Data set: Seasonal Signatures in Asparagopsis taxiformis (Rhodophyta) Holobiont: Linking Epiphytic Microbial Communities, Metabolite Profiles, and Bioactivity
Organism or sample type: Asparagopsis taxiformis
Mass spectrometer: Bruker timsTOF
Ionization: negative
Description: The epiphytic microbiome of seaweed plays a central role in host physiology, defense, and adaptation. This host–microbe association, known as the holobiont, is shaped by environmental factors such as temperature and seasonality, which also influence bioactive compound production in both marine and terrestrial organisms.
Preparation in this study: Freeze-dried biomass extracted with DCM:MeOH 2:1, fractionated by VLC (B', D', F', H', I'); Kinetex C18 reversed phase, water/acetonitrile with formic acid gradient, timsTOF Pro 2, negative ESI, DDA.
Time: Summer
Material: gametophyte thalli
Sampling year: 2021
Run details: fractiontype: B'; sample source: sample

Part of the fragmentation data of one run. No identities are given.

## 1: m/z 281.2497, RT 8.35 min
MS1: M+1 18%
281.2485:100

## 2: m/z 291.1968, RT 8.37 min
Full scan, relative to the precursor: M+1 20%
291.1962:100 216.9114:25

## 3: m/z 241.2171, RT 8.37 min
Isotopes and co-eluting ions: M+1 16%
241.2162:100

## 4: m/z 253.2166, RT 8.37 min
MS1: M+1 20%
253.2168:100 152.9698:15

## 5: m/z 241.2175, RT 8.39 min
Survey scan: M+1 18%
241.2173:100 241.2079:38

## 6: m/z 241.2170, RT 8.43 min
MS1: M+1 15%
241.2177:100

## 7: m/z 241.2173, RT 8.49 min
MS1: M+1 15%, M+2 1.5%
241.2168:100 223.2035:3

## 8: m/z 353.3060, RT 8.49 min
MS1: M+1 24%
353.3057:100 236.1239:12

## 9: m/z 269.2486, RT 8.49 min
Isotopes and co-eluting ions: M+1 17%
269.2464:100

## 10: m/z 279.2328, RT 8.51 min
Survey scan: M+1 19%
279.2329:100

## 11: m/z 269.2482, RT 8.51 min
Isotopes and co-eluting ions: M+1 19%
269.2509:100

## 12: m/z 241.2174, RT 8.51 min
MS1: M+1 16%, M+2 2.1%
241.2173:100

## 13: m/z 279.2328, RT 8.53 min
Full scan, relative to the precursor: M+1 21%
279.2316:100

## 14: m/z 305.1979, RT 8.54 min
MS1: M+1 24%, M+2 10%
305.1945:90 290.1674:35 289.1653:51 220.0908:14 219.0866:100 145.0665:20

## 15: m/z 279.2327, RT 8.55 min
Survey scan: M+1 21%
279.2330:100

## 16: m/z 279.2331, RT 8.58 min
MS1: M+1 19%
279.2311:100

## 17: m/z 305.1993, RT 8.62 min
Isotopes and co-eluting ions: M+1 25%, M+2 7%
305.1977:40 290.1685:13 289.1660:46 220.0880:15 219.0893:100

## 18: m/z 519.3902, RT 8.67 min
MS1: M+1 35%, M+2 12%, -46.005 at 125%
473.3866:100

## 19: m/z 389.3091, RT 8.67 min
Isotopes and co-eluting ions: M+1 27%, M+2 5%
330.2934:100

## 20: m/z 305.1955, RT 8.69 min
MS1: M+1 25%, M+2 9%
305.1989:75 290.1672:21 289.1633:74 220.0873:32 219.0892:100

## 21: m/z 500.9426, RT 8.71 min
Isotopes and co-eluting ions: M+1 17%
500.9416:100 372.8211:78 365.1665:32 357.8347:22 126.9060:44

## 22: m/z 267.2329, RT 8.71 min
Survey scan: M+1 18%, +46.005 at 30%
267.2337:100

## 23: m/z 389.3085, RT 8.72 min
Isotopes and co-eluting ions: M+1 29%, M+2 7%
369.1532:71 330.2891:73 329.2793:100

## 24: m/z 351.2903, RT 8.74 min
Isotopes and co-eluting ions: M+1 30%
351.2929:100 334.3138:23 334.2915:18 305.1985:30

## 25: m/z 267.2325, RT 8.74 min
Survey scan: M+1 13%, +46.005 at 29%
267.2329:100

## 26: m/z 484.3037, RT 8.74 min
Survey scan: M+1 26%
313.2976:39 312.2903:100

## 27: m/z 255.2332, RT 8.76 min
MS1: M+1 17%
255.2345:100 196.0180:16

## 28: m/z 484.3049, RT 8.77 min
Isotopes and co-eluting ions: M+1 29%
312.2918:100 171.0060:31 115.0166:29

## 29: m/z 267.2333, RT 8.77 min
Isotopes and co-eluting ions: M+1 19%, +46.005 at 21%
267.2305:100

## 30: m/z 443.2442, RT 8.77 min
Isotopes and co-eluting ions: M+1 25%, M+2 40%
365.1626:100
